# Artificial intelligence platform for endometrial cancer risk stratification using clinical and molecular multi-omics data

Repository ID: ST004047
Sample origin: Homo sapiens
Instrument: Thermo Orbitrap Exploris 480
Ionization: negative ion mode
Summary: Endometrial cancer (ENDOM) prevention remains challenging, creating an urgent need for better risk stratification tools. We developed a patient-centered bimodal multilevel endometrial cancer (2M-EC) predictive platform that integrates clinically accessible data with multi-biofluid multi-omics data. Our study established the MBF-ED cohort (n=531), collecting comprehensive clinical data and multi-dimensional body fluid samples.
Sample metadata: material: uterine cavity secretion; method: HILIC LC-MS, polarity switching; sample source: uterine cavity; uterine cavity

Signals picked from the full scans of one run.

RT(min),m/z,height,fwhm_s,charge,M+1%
0.33,89.024,9.9e6,10,1,4
0.34,190.885,2.3e7,2,-,-
0.34,141.017,9.3e6,10,-,-
0.35,498.930,1.2e8,3,1,10
0.35,666.059,4.2e7,3,1,48
0.35,530.895,3.9e7,3,-,-
0.35,246.950,3.7e7,3,-,-
0.35,148.953,3.6e7,3,-,-
0.35,90.010,1.6e7,3,-,-
0.35,532.892,1.4e7,3,-,-
0.35,398.936,1.3e7,3,-,-
0.35,189.457,1.1e7,3,-,-
0.35,79.957,9.7e6,2,-,-
0.35,98.949,8.0e6,3,-,-
0.35,116.025,7.9e6,3,-,-
0.36,259.010,2.4e8,3,2,24
0.36,203.002,4.8e7,2,-,-
0.36,218.906,4.4e7,3,-,-
0.36,283.969,4.4e7,2,-,-
0.36,435.102,3.1e7,3,1,24
0.36,437.055,2.2e7,3,-,-
0.36,260.008,1.5e7,3,-,-
0.36,421.060,1.3e7,2,-,-
0.36,509.331,1.0e7,3,-,-
0.36,218.997,8.0e6,3,-,-
0.36,541.010,7.7e6,3,-,-
0.36,217.017,5.8e6,3,-,-
0.36,244.908,4.5e6,2,-,-
0.36,229.018,4.3e6,3,-,-
0.37,187.007,3.0e9,2,1,8
0.37,172.991,1.2e9,2,1,6
0.37,199.007,1.3e8,3,-,-
0.37,201.023,1.1e8,3,1,10
0.37,107.050,7.9e7,2,-,-
0.37,368.977,6.7e7,3,-,-
0.37,188.986,6.5e7,3,-,-
0.37,93.035,6.3e7,2,-,-
0.37,79.957,4.7e7,3,-,-
0.37,273.080,4.6e7,3,-,-
0.37,213.023,3.6e7,3,-,-
0.37,230.997,2.1e7,3,-,-
0.37,321.210,2.1e7,2,-,-
0.37,439.071,1.8e7,3,-,-
0.37,93.009,1.3e7,2,-,-
0.37,418.973,1.1e7,3,-,-
0.37,421.227,8.8e6,3,-,-
0.39,265.148,3.9e8,3,1,13
0.39,293.179,1.3e8,3,1,16
0.39,309.174,7.4e7,3,1,12
0.39,266.018,4.7e7,2,-,-
0.39,337.205,4.5e7,3,-,-
0.39,465.304,2.7e7,2,-,-
0.39,381.232,1.5e7,3,-,-
0.40,209.085,2.2e8,3,-,-
0.40,453.086,3.8e7,3,1,20
0.40,353.200,2.1e7,3,-,-
0.40,229.012,2.0e7,3,-,-
0.40,473.282,1.4e7,3,-,-
0.40,211.081,9.5e6,3,-,-
0.40,203.087,5.4e6,3,-,-
0.40,336.901,4.9e6,2,-,-
0.41,202.079,1.0e8,9,1,15
0.42,126.905,8.4e9,7,-,-
0.42,271.844,1.1e9,5,-,-
0.42,254.817,4.4e8,5,-,-
0.42,416.783,5.0e7,3,-,-
0.42,561.721,3.8e7,3,-,-
0.43,212.002,2.0e8,3,1,10
0.43,367.158,9.9e7,3,1,23
0.43,325.184,8.5e7,3,1,17
0.43,339.200,6.8e7,4,1,22
0.43,311.169,6.8e7,6,1,17
0.43,253.809,5.5e7,8,-,-
0.43,427.216,5.2e6,3,-,-
0.44,369.174,1.4e8,6,1,23
0.44,297.153,1.9e7,3,1,20
0.44,337.740,1.5e7,11,-,-
0.45,276.799,7.2e7,10,-,-
0.45,285.985,6.0e6,5,-,-
0.46,299.875,3.1e7,7,-,-
0.46,113.989,3.1e7,5,-,-
0.46,248.960,1.9e7,4,-,-
0.46,193.911,8.3e6,4,-,-
0.46,397.206,8.3e6,5,1,24
0.46,80.965,7.2e6,5,-,-
0.46,114.990,6.9e6,3,-,-
0.46,112.990,6.8e6,4,-,-
0.46,69.999,5.4e6,5,-,-
0.47,380.714,6.7e8,9,-,-
0.47,374.273,2.3e7,3,1,19
0.47,292.773,1.8e7,10,-,-
0.47,262.880,1.0e7,5,-,-
0.47,401.284,8.7e6,3,1,27
0.47,333.007,6.6e6,3,-,-
0.49,346.242,3.8e7,3,1,19
0.49,373.253,1.7e7,3,-,-
0.49,448.649,1.3e7,6,-,-
0.49,196.011,4.5e6,4,-,-
0.50,115.040,1.3e8,4,1,6
0.50,371.190,1.1e7,3,-,-
0.50,477.162,8.1e6,2,-,-
0.50,275.169,7.9e6,3,-,-
0.50,318.211,5.1e6,3,-,-
0.51,238.077,6.4e7,3,2,25
0.51,383.153,4.5e7,3,1,21
0.51,205.160,3.5e7,2,-,-
0.51,219.175,3.2e7,2,1,15
0.51,307.997,1.8e7,3,3,47
0.51,316.739,1.4e7,4,-,-
0.51,233.155,1.3e7,2,-,-
0.51,318.737,6.7e6,4,-,-
0.51,459.327,6.7e6,3,1,44
0.51,462.498,5.4e6,7,2,63
0.51,239.075,4.5e6,3,-,-
0.52,277.166,1.3e8,3,1,15
0.52,374.245,6.5e7,2,1,20
0.52,327.906,1.8e7,13,-,-
0.52,116.929,1.2e7,6,-,-
0.52,223.028,1.1e7,3,-,-
0.52,239.086,1.1e7,2,2,35
0.52,337.275,1.0e7,2,-,-
0.52,363.185,9.2e6,3,-,-
0.52,233.104,6.1e6,2,-,-
0.52,374.986,5.6e6,3,-,-
0.52,381.196,4.7e6,2,-,-
0.52,89.024,4.5e6,3,-,-
0.53,227.997,1.4e7,4,1,8
0.53,215.838,1.2e7,3,-,-
0.53,385.169,1.1e7,3,-,-
0.53,248.133,9.5e6,3,-,-
0.53,309.244,6.7e6,2,-,-
0.53,219.990,6.4e6,3,-,-
0.53,217.836,4.6e6,3,-,-
0.54,110.976,4.9e7,4,-,-
0.54,226.830,3.2e7,7,-,-
0.54,211.883,1.3e7,4,-,-
0.54,297.243,5.9e6,3,-,-
0.55,279.812,5.7e7,3,-,-
0.55,413.200,1.6e7,5,1,30
0.55,376.115,8.9e6,2,1,22
0.55,101.024,6.5e6,4,-,-
0.55,441.032,4.6e6,3,-,-
0.56,313.119,3.1e7,4,1,18
0.56,188.039,1.2e7,3,-,-
0.56,269.212,1.0e7,3,-,-
0.57,180.034,2.5e7,3,1,5
0.57,390.268,2.0e7,3,1,23
0.57,388.253,1.5e7,3,1,23
0.57,386.237,1.1e7,3,-,-
0.57,293.161,1.1e7,4,1,17
0.57,528.177,1.0e7,3,1,36
0.57,473.218,6.1e6,3,1,28
0.57,228.070,5.0e6,2,-,-
0.57,144.992,4.6e6,2,-,-
0.58,156.996,3.2e8,3,1,7
0.58,225.059,3.5e7,4,2,21
0.58,449.131,3.1e7,3,1,19
0.58,362.237,1.7e7,3,-,-
0.58,351.163,1.6e7,3,1,23
0.58,249.019,1.5e7,3,-,-
0.58,119.976,1.1e7,3,-,-
0.58,204.981,1.1e7,3,-,-
0.58,171.012,7.6e6,3,-,-
0.58,711.497,7.5e6,3,-,-
0.58,709.481,7.2e6,3,-,-
0.58,93.035,6.8e6,3,-,-
0.58,137.024,4.9e6,3,-,-
0.58,471.113,4.4e6,3,-,-
0.58,241.974,4.2e6,2,-,-
0.60,224.062,4.6e8,3,2,22
0.60,200.014,3.2e7,3,-,-
0.60,121.029,1.1e7,3,-,-
0.60,251.114,7.5e6,3,-,-
0.60,685.481,6.8e6,2,-,-
0.60,135.045,6.3e6,3,-,-
0.60,142.958,6.0e6,3,-,-
0.60,206.086,5.9e6,3,-,-
0.61,232.059,1.7e7,3,2,25
0.61,179.035,4.5e6,3,-,-
0.62,225.070,7.9e7,3,2,20
0.62,87.009,6.3e7,2,1,5
0.62,196.910,2.0e7,3,-,-
0.62,387.327,1.7e7,3,1,27
0.62,385.311,1.1e7,3,-,-
0.62,389.343,6.1e6,3,-,-
0.62,353.343,5.2e6,3,-,-
0.62,314.103,4.5e6,3,-,-
0.62,312.823,4.4e6,10,-,-
0.62,211.025,4.2e6,3,-,-
0.63,365.342,1.5e8,3,1,27
0.63,865.502,7.5e7,3,1,58
0.63,841.502,6.1e7,3,1,47
0.63,359.296,5.7e7,3,1,26
0.63,363.327,4.2e7,3,1,25
0.63,843.516,3.6e7,4,1,45
0.63,869.532,2.9e7,4,1,44
0.63,435.348,2.6e7,3,1,22
0.63,845.531,2.0e7,4,1,50
0.63,294.620,2.0e7,3,2,37
0.63,357.280,1.6e7,3,-,-
0.63,192.070,1.5e7,3,-,-
0.63,361.312,1.2e7,3,-,-
0.63,146.966,1.2e7,7,-,-
0.63,437.364,9.3e6,3,-,-
0.63,355.264,8.7e6,3,-,-
0.63,391.358,8.6e6,4,1,23
0.63,228.045,7.4e6,3,-,-
0.63,367.360,6.3e6,3,-,-
0.63,182.046,6.0e6,3,-,-
0.63,201.067,5.3e6,2,-,-
0.63,95.952,4.6e6,7,-,-
0.63,274.112,4.4e6,3,-,-
0.64,331.264,2.7e8,3,1,24
0.64,337.311,4.8e7,3,1,30
0.64,112.986,3.7e7,3,-,-
0.64,333.280,2.7e7,3,1,22
0.64,263.023,2.2e7,3,-,-
0.64,335.296,1.3e7,3,1,24
0.64,339.327,1.1e7,3,-,-
0.64,89.024,5.9e6,9,-,-
0.65,329.249,1.6e8,3,1,26
0.65,305.249,1.4e8,3,1,22
0.65,819.517,1.1e8,4,1,54
0.65,817.502,8.4e7,4,1,50
0.65,194.046,6.0e7,3,-,-
0.65,309.280,5.5e7,3,1,24
0.65,795.517,5.0e7,5,1,47
0.65,267.114,2.6e7,4,1,16
0.65,311.295,2.2e7,3,1,21
0.65,321.211,9.9e6,3,-,-
0.65,357.109,6.9e6,5,-,-
0.66,303.233,1.6e9,3,1,22
0.66,327.233,9.7e8,3,1,24
0.66,307.264,5.8e7,3,1,22
0.66,771.517,4.7e7,4,1,48
0.66,769.501,4.2e7,3,1,52
0.66,793.502,4.2e7,4,1,65
0.66,381.337,3.3e7,2,1,30
0.66,773.531,2.0e7,4,1,42
0.66,258.008,1.2e7,3,-,-
0.66,259.243,9.5e6,3,-,-
0.66,767.485,7.4e6,3,-,-
0.66,412.210,7.0e6,3,-,-
0.66,629.454,6.9e6,3,-,-
0.66,297.280,6.2e6,3,-,-
0.66,295.264,4.9e6,3,-,-
0.67,283.264,1.8e9,3,1,19
0.67,281.248,1.4e9,3,1,20
0.67,301.217,5.9e7,3,1,18
0.67,246.075,5.8e7,3,2,25
0.67,433.345,3.3e7,2,-,-
0.67,411.384,3.2e7,3,1,28
0.67,189.034,2.8e7,3,-,-
0.67,178.054,2.7e7,3,-,-
0.67,293.179,1.3e7,3,-,-
0.67,423.384,9.4e6,3,-,-
0.67,745.501,7.5e6,4,-,-
0.67,315.098,6.4e6,5,-,-
0.67,149.987,5.3e6,4,-,-
0.67,743.487,5.2e6,3,-,-
0.68,279.233,1.2e9,3,1,19
0.68,277.217,1.0e8,3,1,20
0.68,269.249,8.3e7,3,1,20
0.68,385.169,1.9e7,3,1,26
0.68,116.929,1.9e7,10,-,-
0.68,409.368,1.9e7,3,1,23
0.68,397.368,1.8e7,2,-,-
0.68,267.233,9.2e6,3,-,-
0.68,407.353,6.6e6,3,-,-
0.68,421.369,6.3e6,4,-,-
0.70,255.233,3.9e9,3,1,17
0.70,405.314,2.7e8,3,1,25
0.70,565.495,2.0e8,2,-,-
0.70,309.255,1.4e8,3,1,21
0.70,253.217,1.4e8,3,1,19
0.70,175.018,6.0e7,3,-,-
0.70,345.231,4.1e7,3,1,18
0.70,593.526,3.5e7,3,-,-
0.70,403.262,3.3e7,2,1,24
0.70,372.250,2.9e7,2,-,-
0.70,208.028,6.8e6,3,-,-
0.71,377.282,9.0e8,3,1,22
0.71,369.276,9.8e7,3,-,-
0.71,241.217,8.7e7,3,-,-
0.71,299.259,6.8e7,3,-,-
0.71,375.230,5.3e7,2,-,-
0.71,297.243,3.7e7,3,-,-
0.71,222.992,2.7e7,3,-,-
0.71,249.186,2.7e7,2,-,-
0.71,251.202,1.1e7,3,-,-
0.71,313.238,6.6e6,3,-,-
0.72,349.251,1.9e9,3,1,20
0.72,271.228,3.6e8,3,1,18
0.72,227.202,2.1e8,3,-,-
0.72,163.040,4.3e7,2,-,-
0.72,91.055,2.4e7,2,-,-
0.72,387.184,1.9e7,3,-,-
0.72,83.025,1.3e7,3,-,-
0.72,119.976,1.2e7,8,-,-
0.72,239.165,8.2e6,2,-,-
0.72,295.228,7.6e6,6,-,-
0.72,398.273,7.2e6,3,-,-
0.72,269.212,7.2e6,3,-,-
0.72,383.353,6.5e6,5,-,-
0.72,167.035,6.2e6,2,-,-
0.73,321.220,2.2e9,3,1,18
0.73,209.095,9.4e6,3,-,-
0.73,213.186,8.8e6,3,-,-
0.74,129.056,2.9e9,3,1,7
0.74,199.170,7.2e7,2,-,-
0.74,279.614,2.7e7,3,-,-
0.74,415.322,2.2e7,3,-,-
0.74,391.179,1.4e7,3,-,-
0.74,85.066,1.2e7,2,-,-
0.74,769.502,1.0e7,2,-,-
0.74,771.517,7.3e6,2,-,-
0.74,309.171,5.1e6,3,-,-
0.74,447.312,4.6e6,2,-,-
0.75,370.278,1.1e8,3,1,26
0.75,342.247,1.0e8,2,1,23
0.75,178.054,3.7e7,3,-,-
0.75,280.622,3.4e7,2,-,-
0.75,164.035,2.6e7,3,-,-
0.75,356.263,1.2e7,2,-,-
0.75,435.288,8.6e6,4,-,-
0.75,313.119,7.5e6,3,-,-
0.75,164.072,5.7e6,2,-,-
0.75,293.212,4.2e6,3,-,-
0.76,115.040,4.6e8,2,1,6
0.76,80.917,2.7e8,5,-,-
0.76,557.457,3.8e7,2,1,41
0.76,243.044,3.4e7,2,-,-
0.76,451.283,3.0e7,2,-,-
0.76,449.268,3.0e7,2,-,-
0.76,171.139,2.3e7,3,-,-
0.76,134.061,2.2e7,2,-,-
0.76,447.348,2.2e7,3,1,32
0.76,575.468,2.1e7,3,1,38
0.76,169.123,1.7e7,4,-,-
0.76,391.285,1.7e7,2,1,26
0.76,157.123,1.6e7,2,-,-
0.76,449.364,1.6e7,3,1,31
0.76,501.395,1.5e7,2,1,36
0.76,559.473,1.5e7,3,1,48
0.76,409.272,1.2e7,2,-,-
0.76,473.364,1.2e7,3,1,35
0.76,577.484,1.2e7,2,1,37
0.76,503.411,1.2e7,2,-,-
0.76,178.051,1.1e7,3,-,-
0.76,427.300,9.0e6,2,-,-
0.76,549.452,8.7e6,3,1,38
0.76,229.098,8.6e6,2,-,-
0.76,120.045,8.0e6,3,-,-
0.76,475.379,7.9e6,2,1,34
0.76,187.134,7.8e6,2,-,-
0.76,399.268,7.2e6,3,-,-
0.76,529.426,6.9e6,2,-,-
0.76,287.223,6.9e6,3,-,-
0.76,190.087,6.6e6,2,-,-
0.76,216.045,6.4e6,4,-,-
0.76,309.183,6.3e6,2,-,-
0.76,419.317,6.2e6,3,-,-
0.76,555.442,5.9e6,2,-,-
0.76,92.051,5.4e6,3,-,-
0.76,185.118,5.4e6,3,-,-
0.76,71.050,5.1e6,3,-,-
0.76,234.077,5.1e6,3,-,-
0.76,241.181,4.3e6,3,-,-
0.77,593.478,5.1e7,3,1,37
0.77,445.332,3.6e7,3,1,31
0.77,143.108,2.9e7,2,-,-
0.77,573.452,2.6e7,3,1,40
0.77,385.289,2.5e7,2,-,-
0.77,591.463,2.5e7,3,1,37
0.77,517.390,2.1e7,3,1,33
0.77,722.513,1.9e7,2,1,38
0.77,465.359,1.8e7,3,-,-
0.77,463.343,1.7e7,3,-,-
0.77,467.374,1.7e7,3,1,36
0.77,746.513,1.6e7,3,-,-
0.77,519.406,1.6e7,3,1,37
0.77,748.527,1.6e7,3,1,50
0.77,537.416,1.5e7,2,1,31
0.77,509.288,1.5e7,2,-,-
0.77,493.390,1.3e7,3,1,22
0.77,311.223,1.2e7,3,-,-
0.77,521.421,1.1e7,3,-,-
0.77,738.508,1.0e7,3,-,-
0.77,750.543,7.9e6,3,-,-
0.77,437.327,7.6e6,2,-,-
0.77,535.401,7.5e6,2,-,-
0.77,421.332,7.4e6,3,-,-
0.77,254.623,7.3e6,2,-,-
0.77,545.421,6.8e6,2,-,-
0.77,567.463,6.6e6,2,-,-
0.77,495.406,6.6e6,3,-,-
0.77,439.343,6.5e6,2,-,-
0.77,589.448,6.3e6,2,-,-
0.77,149.061,6.2e6,2,-,-
0.77,772.527,6.1e6,3,-,-
